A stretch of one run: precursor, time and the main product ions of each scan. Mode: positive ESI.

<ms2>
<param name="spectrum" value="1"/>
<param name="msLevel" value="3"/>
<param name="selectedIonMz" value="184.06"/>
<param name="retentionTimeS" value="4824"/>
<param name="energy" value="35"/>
<mz>59.895 85.980 124.858</mz>
<abundance>4 100 24</abundance>
</ms2>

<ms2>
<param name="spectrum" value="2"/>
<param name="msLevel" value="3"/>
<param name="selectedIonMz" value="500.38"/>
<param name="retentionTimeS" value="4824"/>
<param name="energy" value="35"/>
<mz>162.986 441.261 442.366</mz>
<abundance>2 100 6</abundance>
</ms2>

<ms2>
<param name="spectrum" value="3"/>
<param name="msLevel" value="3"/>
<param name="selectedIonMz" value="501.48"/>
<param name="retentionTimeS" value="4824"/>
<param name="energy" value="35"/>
<mz>162.967 442.119</mz>
<abundance>5 100</abundance>
</ms2>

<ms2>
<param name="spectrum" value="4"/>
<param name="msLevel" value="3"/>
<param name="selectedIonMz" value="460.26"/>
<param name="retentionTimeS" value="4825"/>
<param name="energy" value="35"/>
<mz>155.073 162.963 205.116 217.306 245.198 259.496 263.207 277.400 289.231 306.398 348.214 361.132 417.135 442.323</mz>
<abundance>27 3 3 3 44 4 100 4 7 51 5 4 80 9</abundance>
</ms2>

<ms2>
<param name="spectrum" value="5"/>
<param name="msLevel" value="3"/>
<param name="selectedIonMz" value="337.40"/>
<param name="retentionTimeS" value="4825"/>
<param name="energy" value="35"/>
<mz>118.984 121.031 147.020 149.036 161.100 163.058 175.102 181.005 189.224 237.387 245.321 263.306 277.095 319.302</mz>
<abundance>21 23 56 29 53 57 30 22 38 24 51 81 27 100</abundance>
</ms2>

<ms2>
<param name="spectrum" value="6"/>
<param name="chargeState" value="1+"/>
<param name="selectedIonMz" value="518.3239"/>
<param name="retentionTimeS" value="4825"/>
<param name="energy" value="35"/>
<mz>183.997 500.361 501.457</mz>
<abundance>21 100 30</abundance>
</ms2>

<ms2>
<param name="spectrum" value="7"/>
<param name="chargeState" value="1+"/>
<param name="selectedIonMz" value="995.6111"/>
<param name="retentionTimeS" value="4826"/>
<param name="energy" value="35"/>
<mz>389.102 873.197 934.690 952.617 966.563</mz>
<abundance>16 36 100 23 74</abundance>
</ms2>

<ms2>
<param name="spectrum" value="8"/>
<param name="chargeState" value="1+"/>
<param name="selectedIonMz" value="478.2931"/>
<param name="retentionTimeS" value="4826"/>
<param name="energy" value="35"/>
<mz>263.315 337.297 338.391 417.143 460.178 461.300</mz>
<abundance>3 63 28 7 100 61</abundance>
</ms2>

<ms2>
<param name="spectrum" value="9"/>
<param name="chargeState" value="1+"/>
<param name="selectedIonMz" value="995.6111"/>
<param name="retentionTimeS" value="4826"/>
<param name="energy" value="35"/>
<mz>467.115 518.514</mz>
<abundance>51 100</abundance>
</ms2>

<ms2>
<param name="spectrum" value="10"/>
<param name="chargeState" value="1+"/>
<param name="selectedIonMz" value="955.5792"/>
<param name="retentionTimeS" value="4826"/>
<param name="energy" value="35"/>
<mz>337.391 460.169 478.223 893.961</mz>
<abundance>12 12 100 2</abundance>
</ms2>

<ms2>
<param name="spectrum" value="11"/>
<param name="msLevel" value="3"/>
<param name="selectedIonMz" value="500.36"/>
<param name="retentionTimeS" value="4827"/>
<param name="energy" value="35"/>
<mz>163.031 441.276 442.308</mz>
<abundance>2 100 7</abundance>
</ms2>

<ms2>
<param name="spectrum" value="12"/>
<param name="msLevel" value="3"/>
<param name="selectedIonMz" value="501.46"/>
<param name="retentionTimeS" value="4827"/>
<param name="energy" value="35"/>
<mz>163.041 441.424 442.379</mz>
<abundance>2 17 100</abundance>
</ms2>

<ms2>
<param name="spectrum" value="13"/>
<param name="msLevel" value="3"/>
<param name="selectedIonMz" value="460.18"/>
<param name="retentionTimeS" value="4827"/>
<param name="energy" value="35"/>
<mz>154.995 175.194 189.192 207.293 245.298 263.249 277.324 289.390 306.382 307.110 337.286 361.333 417.027 442.140</mz>
<abundance>15 3 5 5 31 100 5 4 28 5 4 4 85 5</abundance>
</ms2>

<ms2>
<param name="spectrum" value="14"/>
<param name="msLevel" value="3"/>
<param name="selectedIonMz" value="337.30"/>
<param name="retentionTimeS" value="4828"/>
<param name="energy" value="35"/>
<mz>109.087 119.149 133.139 135.198 136.776 139.084 147.046 149.083 161.066 163.174 219.364 245.197 263.315 319.366</mz>
<abundance>17 34 30 22 17 29 36 100 45 34 21 51 72 28</abundance>
</ms2>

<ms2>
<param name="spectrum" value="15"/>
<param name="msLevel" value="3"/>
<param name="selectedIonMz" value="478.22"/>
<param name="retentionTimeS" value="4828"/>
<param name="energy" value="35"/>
<mz>337.380 417.200 460.276</mz>
<abundance>62 8 100</abundance>
</ms2>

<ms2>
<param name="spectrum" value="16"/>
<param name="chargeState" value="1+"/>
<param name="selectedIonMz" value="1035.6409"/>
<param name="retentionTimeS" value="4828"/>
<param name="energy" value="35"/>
<mz>500.442 518.415 532.382 621.332</mz>
<abundance>37 100 7 11</abundance>
</ms2>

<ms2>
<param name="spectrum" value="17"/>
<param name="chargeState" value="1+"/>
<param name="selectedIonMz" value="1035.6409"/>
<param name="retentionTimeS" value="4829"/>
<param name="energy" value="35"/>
<mz>500.388 501.527 518.359 519.341 532.319 533.421 621.266 622.285</mz>
<abundance>36 11 100 28 8 2 11 3</abundance>
</ms2>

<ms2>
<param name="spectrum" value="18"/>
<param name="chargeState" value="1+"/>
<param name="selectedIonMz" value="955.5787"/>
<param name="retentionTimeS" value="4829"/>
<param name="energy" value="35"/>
<mz>337.336 460.316 478.276</mz>
<abundance>9 11 100</abundance>
</ms2>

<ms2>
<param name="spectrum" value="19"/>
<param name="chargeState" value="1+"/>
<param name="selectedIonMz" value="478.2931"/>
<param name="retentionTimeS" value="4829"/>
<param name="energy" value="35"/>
<mz>264.314 337.346 338.370 417.402 418.104 460.236 461.281</mz>
<abundance>3 26 50 3 5 33 100</abundance>
</ms2>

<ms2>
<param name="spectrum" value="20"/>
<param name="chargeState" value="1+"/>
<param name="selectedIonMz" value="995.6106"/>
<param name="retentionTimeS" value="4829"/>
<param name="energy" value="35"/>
<mz>519.404 935.409</mz>
<abundance>72 100</abundance>
</ms2>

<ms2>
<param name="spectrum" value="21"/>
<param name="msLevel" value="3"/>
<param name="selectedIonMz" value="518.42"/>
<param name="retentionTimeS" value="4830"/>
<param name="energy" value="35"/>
<mz>184.023 500.477</mz>
<abundance>21 100</abundance>
</ms2>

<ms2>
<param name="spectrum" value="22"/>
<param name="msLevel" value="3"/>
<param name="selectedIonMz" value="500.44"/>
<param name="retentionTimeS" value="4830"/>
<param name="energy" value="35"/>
<mz>160.915 180.822 261.386 305.069 317.433 441.235</mz>
<abundance>8 7 2 3 2 100</abundance>
</ms2>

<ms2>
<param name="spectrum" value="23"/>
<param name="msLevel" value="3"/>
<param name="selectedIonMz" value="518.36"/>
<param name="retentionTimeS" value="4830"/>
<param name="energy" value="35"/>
<mz>183.960 500.368</mz>
<abundance>20 100</abundance>
</ms2>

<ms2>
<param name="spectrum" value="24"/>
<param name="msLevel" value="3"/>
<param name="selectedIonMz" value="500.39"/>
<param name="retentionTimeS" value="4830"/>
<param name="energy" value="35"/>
<mz>163.019 441.279 442.215</mz>
<abundance>4 100 25</abundance>
</ms2>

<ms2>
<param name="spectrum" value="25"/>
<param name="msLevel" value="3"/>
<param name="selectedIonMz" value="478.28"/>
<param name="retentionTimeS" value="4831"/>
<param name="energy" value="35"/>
<mz>263.318 337.371 416.979 460.271</mz>
<abundance>2 54 6 100</abundance>
</ms2>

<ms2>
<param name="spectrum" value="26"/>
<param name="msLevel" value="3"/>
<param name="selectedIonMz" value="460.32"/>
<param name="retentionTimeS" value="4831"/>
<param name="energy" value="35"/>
<mz>165.343 245.355 263.152 277.404 306.216 417.241 442.521</mz>
<abundance>6 8 78 54 28 100 15</abundance>
</ms2>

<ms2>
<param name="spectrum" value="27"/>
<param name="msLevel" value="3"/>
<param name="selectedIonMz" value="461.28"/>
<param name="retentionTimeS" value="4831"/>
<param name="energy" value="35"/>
<mz>154.888 203.949 245.109 246.331 260.264 263.298 264.187 277.765 306.360 307.278 337.385 338.397 417.455 418.243</mz>
<abundance>28 9 8 32 13 53 100 9 15 29 7 16 14 52</abundance>
</ms2>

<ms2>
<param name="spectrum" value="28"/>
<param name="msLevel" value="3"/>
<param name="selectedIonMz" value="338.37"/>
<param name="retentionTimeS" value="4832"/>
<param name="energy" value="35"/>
<mz>120.053 135.008 148.239 150.124 176.044 191.961 204.447 206.449 246.099 263.079 264.128 278.281 308.218 320.344</mz>
<abundance>34 27 27 26 48 27 33 44 52 30 100 34 34 42</abundance>
</ms2>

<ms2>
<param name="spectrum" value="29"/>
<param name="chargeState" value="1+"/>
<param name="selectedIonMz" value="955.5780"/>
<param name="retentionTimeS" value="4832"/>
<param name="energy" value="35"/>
<mz>337.329 460.177 478.207</mz>
<abundance>10 13 100</abundance>
</ms2>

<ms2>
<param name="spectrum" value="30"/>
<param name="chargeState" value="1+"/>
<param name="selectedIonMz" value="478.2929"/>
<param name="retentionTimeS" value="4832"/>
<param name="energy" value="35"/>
<mz>263.109 337.293 338.326 417.070 418.178 460.174 461.300</mz>
<abundance>2 56 28 8 3 100 62</abundance>
</ms2>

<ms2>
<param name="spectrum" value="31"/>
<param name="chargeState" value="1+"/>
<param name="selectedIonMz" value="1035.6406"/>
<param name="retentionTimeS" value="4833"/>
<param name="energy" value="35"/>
<mz>500.355 518.364 532.394 621.289 976.549</mz>
<abundance>34 100 8 12 3</abundance>
</ms2>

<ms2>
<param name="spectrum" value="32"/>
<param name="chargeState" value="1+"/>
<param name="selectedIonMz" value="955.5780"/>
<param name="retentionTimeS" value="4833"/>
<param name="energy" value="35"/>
<mz>337.289 460.213 478.216</mz>
<abundance>9 12 100</abundance>
</ms2>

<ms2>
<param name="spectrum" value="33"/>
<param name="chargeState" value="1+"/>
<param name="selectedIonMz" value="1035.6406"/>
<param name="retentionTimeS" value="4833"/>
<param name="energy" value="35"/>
<mz>500.389 501.419 518.350 519.384 532.373 533.453 621.342 622.322</mz>
<abundance>35 9 100 25 7 2 12 4</abundance>
</ms2>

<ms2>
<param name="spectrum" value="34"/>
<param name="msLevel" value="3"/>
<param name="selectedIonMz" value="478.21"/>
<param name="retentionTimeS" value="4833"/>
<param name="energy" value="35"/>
<mz>337.377 380.314 417.053 460.194</mz>
<abundance>68 3 7 100</abundance>
</ms2>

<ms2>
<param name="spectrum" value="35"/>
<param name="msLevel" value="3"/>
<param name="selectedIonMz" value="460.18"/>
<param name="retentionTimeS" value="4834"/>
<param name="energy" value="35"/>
<mz>173.012 245.472 263.085 277.314 298.068 305.947 306.595 417.227 455.167</mz>
<abundance>15 9 100 35 20 19 21 9 30</abundance>
</ms2>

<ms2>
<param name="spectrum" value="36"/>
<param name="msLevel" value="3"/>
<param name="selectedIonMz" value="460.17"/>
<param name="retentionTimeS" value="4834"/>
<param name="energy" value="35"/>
<mz>149.000 155.052 194.161 196.242 224.041 245.222 252.650 263.209 277.171 306.361 337.063 380.708 417.042 442.588</mz>
<abundance>7 6 3 4 3 40 8 100 3 39 10 6 50 5</abundance>
</ms2>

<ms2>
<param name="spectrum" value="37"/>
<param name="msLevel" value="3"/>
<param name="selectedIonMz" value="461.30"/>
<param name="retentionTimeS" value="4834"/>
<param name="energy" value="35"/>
<mz>136.062 155.063 181.214 245.434 246.310 263.372 264.262 278.779 306.474 307.379 400.454 417.114 418.050 443.675</mz>
<abundance>12 73 14 27 46 75 84 25 64 58 52 25 100 17</abundance>
</ms2>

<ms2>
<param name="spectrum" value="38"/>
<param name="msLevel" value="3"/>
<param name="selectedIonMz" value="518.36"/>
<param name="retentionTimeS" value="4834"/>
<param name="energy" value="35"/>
<mz>184.084 500.489</mz>
<abundance>21 100</abundance>
</ms2>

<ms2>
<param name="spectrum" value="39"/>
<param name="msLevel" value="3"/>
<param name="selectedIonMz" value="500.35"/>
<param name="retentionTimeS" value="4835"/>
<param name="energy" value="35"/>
<mz>162.964 181.058 208.241 305.365 317.442 441.329</mz>
<abundance>3 3 2 4 3 100</abundance>
</ms2>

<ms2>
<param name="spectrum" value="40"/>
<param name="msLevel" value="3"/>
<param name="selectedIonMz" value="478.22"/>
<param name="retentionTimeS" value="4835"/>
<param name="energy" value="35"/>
<mz>263.166 337.367 417.051 460.213</mz>
<abundance>3 59 5 100</abundance>
</ms2>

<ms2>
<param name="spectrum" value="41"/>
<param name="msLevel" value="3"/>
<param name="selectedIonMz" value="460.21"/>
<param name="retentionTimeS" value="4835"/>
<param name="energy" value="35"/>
<mz>151.200 155.048 163.046 245.341 259.133 263.229 289.273 306.432 321.150 347.034 361.926 417.068 417.685 442.412</mz>
<abundance>7 16 5 26 6 98 4 39 4 6 3 100 10 4</abundance>
</ms2>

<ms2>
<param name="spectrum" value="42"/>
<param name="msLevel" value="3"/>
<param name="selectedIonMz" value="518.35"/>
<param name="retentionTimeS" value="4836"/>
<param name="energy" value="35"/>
<mz>184.080 500.446</mz>
<abundance>17 100</abundance>
</ms2>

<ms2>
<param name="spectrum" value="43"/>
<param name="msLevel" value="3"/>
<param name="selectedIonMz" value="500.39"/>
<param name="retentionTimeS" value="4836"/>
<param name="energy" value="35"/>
<mz>153.250 158.966 161.088 181.032 182.827 261.278 305.496 441.238 442.211</mz>
<abundance>2 4 2 11 3 4 4 100 17</abundance>
</ms2>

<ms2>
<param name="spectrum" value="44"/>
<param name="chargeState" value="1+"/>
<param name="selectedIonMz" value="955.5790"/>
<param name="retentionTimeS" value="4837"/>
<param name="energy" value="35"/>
<mz>337.337 460.279 478.233</mz>
<abundance>9 13 100</abundance>
</ms2>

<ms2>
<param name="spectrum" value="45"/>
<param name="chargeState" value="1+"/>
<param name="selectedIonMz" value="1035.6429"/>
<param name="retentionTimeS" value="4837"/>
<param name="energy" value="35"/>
<mz>500.449 518.421 532.486 621.297 976.494</mz>
<abundance>36 100 9 12 3</abundance>
</ms2>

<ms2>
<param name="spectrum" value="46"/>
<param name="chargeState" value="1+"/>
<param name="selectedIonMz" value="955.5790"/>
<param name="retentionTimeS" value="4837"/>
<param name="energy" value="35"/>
<mz>307.375 337.185 338.339 460.242 461.250 462.347 478.268 479.207 480.309 769.126</mz>
<abundance>3 8 11 12 13 3 93 100 28 4</abundance>
</ms2>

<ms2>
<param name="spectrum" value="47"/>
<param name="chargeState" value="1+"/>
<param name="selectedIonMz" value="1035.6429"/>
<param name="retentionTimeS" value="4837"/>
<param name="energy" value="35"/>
<mz>500.397 501.464 518.380 519.422 532.476 533.499 621.318 622.282 976.694</mz>
<abundance>30 11 100 33 7 3 11 6 3</abundance>
</ms2>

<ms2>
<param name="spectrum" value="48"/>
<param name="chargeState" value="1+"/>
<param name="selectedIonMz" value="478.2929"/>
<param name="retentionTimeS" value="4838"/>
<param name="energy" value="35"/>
<mz>264.239 337.309 338.286 339.413 418.130 419.306 460.557 461.275 462.228</mz>
<abundance>4 24 57 38 5 4 11 97 100</abundance>
</ms2>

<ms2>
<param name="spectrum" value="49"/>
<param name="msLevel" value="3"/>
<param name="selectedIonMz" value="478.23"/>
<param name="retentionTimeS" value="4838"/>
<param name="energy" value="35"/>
<mz>263.269 337.291 417.224 460.196</mz>
<abundance>3 58 5 100</abundance>
</ms2>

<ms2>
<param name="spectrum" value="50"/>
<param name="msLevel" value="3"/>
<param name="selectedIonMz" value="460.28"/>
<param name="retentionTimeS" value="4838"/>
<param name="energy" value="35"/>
<mz>133.045 155.042 245.250 253.053 263.147 277.185 292.968 306.369 321.220 362.278 417.088 431.426 442.289 443.614</mz>
<abundance>4 10 37 5 100 9 4 27 6 6 74 5 11 6</abundance>
</ms2>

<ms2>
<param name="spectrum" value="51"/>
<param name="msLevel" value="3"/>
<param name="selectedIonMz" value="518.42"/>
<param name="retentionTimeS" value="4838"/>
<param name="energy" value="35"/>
<mz>184.115 500.343</mz>
<abundance>25 100</abundance>
</ms2>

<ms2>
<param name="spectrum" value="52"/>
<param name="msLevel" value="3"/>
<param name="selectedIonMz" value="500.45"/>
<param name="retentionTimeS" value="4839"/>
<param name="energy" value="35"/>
<mz>165.952 224.670 298.904 438.886 441.329</mz>
<abundance>3 2 3 2 100</abundance>
</ms2>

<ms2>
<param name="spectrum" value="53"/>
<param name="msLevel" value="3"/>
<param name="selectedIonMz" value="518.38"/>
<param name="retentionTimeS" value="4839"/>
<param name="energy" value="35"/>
<mz>184.103 500.428</mz>
<abundance>24 100</abundance>
</ms2>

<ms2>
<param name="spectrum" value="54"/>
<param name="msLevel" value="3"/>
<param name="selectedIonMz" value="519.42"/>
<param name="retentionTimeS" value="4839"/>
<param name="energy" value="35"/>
<mz>184.112 448.108 501.404 502.030</mz>
<abundance>7 2 100 6</abundance>
</ms2>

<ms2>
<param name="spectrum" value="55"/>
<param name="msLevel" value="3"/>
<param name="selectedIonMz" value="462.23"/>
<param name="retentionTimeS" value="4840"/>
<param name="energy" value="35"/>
<mz>154.721 181.144 206.245 247.123 263.260 264.447 265.362 290.103 306.271 307.574 308.472 337.146 419.107 444.436</mz>
<abundance>17 25 13 17 33 89 100 13 20 24 69 12 96 24</abundance>
</ms2>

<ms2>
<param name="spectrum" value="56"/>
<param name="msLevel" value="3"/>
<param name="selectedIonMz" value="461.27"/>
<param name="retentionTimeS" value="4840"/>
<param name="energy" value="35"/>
<mz>154.822 165.179 246.245 263.555 264.238 278.378 294.101 307.369 308.632 326.717 405.490 417.117 418.230 443.673</mz>
<abundance>18 29 28 67 97 11 16 100 16 12 14 48 96 53</abundance>
</ms2>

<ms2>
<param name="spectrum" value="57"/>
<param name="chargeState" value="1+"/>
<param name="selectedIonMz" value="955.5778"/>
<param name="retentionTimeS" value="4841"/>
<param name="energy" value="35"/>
<mz>337.323 460.241 478.214</mz>
<abundance>8 13 100</abundance>
</ms2>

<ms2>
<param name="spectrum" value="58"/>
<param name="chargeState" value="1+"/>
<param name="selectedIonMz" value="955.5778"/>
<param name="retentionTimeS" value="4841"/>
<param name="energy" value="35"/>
<mz>337.725 339.394 460.170 461.235 462.190 478.296 479.227 480.243 535.502</mz>
<abundance>18 7 11 16 14 73 100 61 3</abundance>
</ms2>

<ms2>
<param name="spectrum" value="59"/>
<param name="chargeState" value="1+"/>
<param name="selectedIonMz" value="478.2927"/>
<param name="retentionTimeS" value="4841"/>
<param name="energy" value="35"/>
<mz>337.326 338.299 339.380 418.182 419.242 461.197 462.321</mz>
<abundance>12 54 33 9 4 100 68</abundance>
</ms2>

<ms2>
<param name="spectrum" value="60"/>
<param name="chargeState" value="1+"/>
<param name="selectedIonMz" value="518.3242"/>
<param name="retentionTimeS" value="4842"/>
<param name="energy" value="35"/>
<mz>184.002 185.013 185.972 500.656 501.416 502.475</mz>
<abundance>24 9 4 9 93 100</abundance>
</ms2>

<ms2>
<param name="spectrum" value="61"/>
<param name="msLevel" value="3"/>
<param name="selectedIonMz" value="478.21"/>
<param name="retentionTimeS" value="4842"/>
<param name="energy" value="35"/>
<mz>306.264 320.914 337.302 417.125 460.312</mz>
<abundance>24 4 48 4 100</abundance>
</ms2>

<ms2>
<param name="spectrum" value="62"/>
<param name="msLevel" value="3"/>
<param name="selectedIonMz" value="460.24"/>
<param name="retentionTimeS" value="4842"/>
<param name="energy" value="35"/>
<mz>179.113 189.000 215.071 217.266 218.969 245.201 263.206 277.489 289.346 306.371 380.507 417.091 442.411 443.347</mz>
<abundance>4 4 3 6 3 26 100 4 15 40 4 51 9 4</abundance>
</ms2>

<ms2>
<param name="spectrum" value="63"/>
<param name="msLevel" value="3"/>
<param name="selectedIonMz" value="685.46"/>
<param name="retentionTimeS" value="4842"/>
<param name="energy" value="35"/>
<mz>278.462 502.805 516.796 626.350</mz>
<abundance>5 15 18 100</abundance>
</ms2>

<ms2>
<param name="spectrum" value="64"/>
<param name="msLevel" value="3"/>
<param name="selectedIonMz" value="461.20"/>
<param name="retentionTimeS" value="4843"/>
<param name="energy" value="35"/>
<mz>143.159 148.941 155.052 246.297 263.230 264.162 290.466 307.410 322.207 337.917 349.287 363.375 417.679 443.605</mz>
<abundance>11 10 13 36 22 100 31 57 23 16 10 21 40 16</abundance>
</ms2>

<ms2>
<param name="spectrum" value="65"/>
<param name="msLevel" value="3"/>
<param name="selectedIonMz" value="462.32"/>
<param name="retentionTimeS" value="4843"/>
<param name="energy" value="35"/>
<mz>151.198 247.107 263.213 264.301 265.275 270.911 281.265 289.953 308.327 326.392 362.548 418.212 419.073 444.322</mz>
<abundance>20 20 82 38 49 13 18 22 34 14 18 34 100 35</abundance>
</ms2>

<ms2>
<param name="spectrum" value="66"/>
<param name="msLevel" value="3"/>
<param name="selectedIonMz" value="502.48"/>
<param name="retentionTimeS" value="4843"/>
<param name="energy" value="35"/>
<mz>166.979 180.985 245.268 269.164 281.298 441.515 442.331 443.361</mz>
<abundance>6 3 2 2 4 8 12 100</abundance>
</ms2>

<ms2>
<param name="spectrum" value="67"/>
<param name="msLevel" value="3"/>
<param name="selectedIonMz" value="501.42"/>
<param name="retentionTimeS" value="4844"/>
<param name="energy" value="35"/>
<mz>441.479 442.288 443.345</mz>
<abundance>21 100 8</abundance>
</ms2>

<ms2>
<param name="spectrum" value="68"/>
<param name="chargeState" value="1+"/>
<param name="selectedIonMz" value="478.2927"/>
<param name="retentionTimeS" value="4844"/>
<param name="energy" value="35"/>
<mz>263.207 337.316 417.161 460.226</mz>
<abundance>3 51 4 100</abundance>
</ms2>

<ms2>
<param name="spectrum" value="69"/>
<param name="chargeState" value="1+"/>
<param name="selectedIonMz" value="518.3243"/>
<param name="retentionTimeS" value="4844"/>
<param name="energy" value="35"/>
<mz>183.994 500.441</mz>
<abundance>16 100</abundance>
</ms2>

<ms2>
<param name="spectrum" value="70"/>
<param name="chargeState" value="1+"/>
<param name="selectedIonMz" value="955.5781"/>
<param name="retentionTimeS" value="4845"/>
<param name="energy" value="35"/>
<mz>338.230 460.212 461.232 462.210 478.249 479.258 480.208</mz>
<abundance>9 18 8 4 71 100 50</abundance>
</ms2>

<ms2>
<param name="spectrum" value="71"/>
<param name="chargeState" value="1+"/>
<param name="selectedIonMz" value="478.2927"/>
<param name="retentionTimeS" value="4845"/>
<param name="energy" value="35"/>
<mz>264.256 337.315 338.324 339.332 418.238 419.227 460.244 461.379 462.272</mz>
<abundance>2 15 35 47 3 3 8 58 100</abundance>
</ms2>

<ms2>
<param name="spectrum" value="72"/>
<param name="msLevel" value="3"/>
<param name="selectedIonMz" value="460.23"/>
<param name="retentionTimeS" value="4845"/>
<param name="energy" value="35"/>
<mz>148.955 154.886 245.306 253.308 263.186 271.404 277.192 289.378 306.324 320.956 361.481 417.149 442.417 443.463</mz>
<abundance>2 11 31 2 100 3 3 2 24 2 5 93 10 4</abundance>
</ms2>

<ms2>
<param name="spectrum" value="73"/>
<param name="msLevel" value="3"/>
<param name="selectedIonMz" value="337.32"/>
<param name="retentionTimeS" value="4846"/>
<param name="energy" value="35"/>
<mz>135.017 136.982 147.047 149.169 157.096 161.025 163.143 189.246 245.173 249.296 263.185 276.951 279.345 319.231</mz>
<abundance>27 27 34 40 25 47 65 57 37 32 62 32 39 100</abundance>
</ms2>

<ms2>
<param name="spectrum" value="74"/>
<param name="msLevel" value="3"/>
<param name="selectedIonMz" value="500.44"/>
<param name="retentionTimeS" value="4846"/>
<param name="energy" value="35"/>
<mz>181.022 441.256</mz>
<abundance>2 100</abundance>
</ms2>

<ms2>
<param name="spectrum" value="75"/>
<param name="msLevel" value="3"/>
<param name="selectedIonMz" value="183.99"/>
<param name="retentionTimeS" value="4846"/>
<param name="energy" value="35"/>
<mz>59.924 70.922 85.999 104.177 124.912 166.412</mz>
<abundance>8 12 100 9 27 5</abundance>
</ms2>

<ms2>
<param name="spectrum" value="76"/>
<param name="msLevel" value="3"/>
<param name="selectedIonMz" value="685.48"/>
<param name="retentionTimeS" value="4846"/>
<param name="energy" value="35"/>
<mz>502.608 626.529</mz>
<abundance>42 100</abundance>
</ms2>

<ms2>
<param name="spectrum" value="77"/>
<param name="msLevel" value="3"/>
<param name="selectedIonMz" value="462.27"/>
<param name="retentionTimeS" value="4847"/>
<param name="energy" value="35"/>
<mz>165.439 181.140 245.383 263.312 264.175 265.289 278.210 306.397 308.294 339.545 382.585 418.017 419.158 444.550</mz>
<abundance>10 30 23 98 35 100 12 21 41 22 22 22 93 22</abundance>
</ms2>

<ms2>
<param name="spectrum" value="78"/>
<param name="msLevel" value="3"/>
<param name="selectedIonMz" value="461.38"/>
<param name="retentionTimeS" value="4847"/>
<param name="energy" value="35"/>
<mz>175.367 180.975 245.226 246.302 263.298 264.340 278.179 289.318 307.372 324.581 335.029 349.265 361.189 418.350</mz>
<abundance>15 14 13 25 49 100 30 14 75 13 12 24 18 64</abundance>
</ms2>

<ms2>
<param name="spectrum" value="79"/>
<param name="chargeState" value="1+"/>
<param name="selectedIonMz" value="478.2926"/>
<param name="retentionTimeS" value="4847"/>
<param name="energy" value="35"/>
<mz>263.125 337.278 417.143 460.191</mz>
<abundance>3 53 4 100</abundance>
</ms2>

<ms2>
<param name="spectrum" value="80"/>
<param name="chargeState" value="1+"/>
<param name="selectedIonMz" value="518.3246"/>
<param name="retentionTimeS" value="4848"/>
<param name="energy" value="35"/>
<mz>183.995 500.376</mz>
<abundance>18 100</abundance>
</ms2>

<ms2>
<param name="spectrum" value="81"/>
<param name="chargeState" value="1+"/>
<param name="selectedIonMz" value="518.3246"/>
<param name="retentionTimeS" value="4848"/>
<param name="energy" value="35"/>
<mz>184.075 500.382 501.368</mz>
<abundance>17 100 19</abundance>
</ms2>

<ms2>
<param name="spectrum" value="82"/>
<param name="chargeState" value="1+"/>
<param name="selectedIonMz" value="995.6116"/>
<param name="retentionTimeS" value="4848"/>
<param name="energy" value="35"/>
<mz>327.404 519.620 609.511 817.664 873.309 933.218 934.455 952.544 977.843</mz>
<abundance>14 12 47 16 24 32 100 58 13</abundance>
</ms2>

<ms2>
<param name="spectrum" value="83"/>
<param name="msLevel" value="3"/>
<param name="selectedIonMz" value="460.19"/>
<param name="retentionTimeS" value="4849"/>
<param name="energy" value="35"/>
<mz>149.131 155.122 164.991 198.157 245.249 263.208 288.995 306.361 307.243 324.526 337.388 348.364 417.078 417.701</mz>
<abundance>5 8 7 3 31 100 3 41 4 3 4 4 59 4</abundance>
</ms2>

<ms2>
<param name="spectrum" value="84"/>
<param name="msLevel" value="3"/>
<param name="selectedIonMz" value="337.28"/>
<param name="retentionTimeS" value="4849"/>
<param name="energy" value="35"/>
<mz>107.075 120.824 133.150 134.984 147.220 149.151 161.086 174.950 203.373 245.313 249.037 263.379 301.328 319.346</mz>
<abundance>27 22 31 26 49 19 24 21 19 27 28 42 21 100</abundance>
</ms2>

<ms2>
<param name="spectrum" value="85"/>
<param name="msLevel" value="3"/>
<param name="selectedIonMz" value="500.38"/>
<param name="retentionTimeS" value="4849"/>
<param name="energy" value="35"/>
<mz>441.252</mz>
<abundance>100</abundance>
</ms2>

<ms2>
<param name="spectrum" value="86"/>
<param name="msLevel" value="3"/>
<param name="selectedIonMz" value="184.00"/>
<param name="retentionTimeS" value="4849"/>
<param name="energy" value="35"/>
<mz>60.021 85.940 124.854 166.165</mz>
<abundance>16 100 41 4</abundance>
</ms2>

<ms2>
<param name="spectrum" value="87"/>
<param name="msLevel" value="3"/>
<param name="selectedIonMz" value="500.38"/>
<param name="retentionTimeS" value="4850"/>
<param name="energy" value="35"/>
<mz>180.749 441.293 442.291</mz>
<abundance>2 100 11</abundance>
</ms2>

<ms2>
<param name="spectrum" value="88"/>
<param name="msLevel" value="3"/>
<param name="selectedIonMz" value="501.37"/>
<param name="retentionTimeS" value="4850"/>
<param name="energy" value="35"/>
<mz>163.081 236.034 270.139 441.365 442.359</mz>
<abundance>4 3 2 27 100</abundance>
</ms2>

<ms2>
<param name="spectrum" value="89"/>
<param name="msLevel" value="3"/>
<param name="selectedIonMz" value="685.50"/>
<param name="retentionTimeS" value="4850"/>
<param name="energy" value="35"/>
<mz>264.428 273.479 306.670 502.271 502.991 624.153 626.442</mz>
<abundance>2 10 5 30 10 4 100</abundance>
</ms2>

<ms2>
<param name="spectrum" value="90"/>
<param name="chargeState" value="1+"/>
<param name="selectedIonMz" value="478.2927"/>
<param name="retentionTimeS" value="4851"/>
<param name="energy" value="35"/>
<mz>263.254 337.368 417.093 460.185</mz>
<abundance>3 49 4 100</abundance>
</ms2>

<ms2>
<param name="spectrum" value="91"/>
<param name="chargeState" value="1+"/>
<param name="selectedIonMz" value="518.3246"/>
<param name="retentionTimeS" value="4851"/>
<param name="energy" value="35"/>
<mz>184.069 500.368</mz>
<abundance>16 100</abundance>
</ms2>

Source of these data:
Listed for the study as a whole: food metagenome, blank sample
Instrument: LTQ-FT (Thermo Fisher Scientific)
Run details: organism: food metagenome; food: Bread
Dataset: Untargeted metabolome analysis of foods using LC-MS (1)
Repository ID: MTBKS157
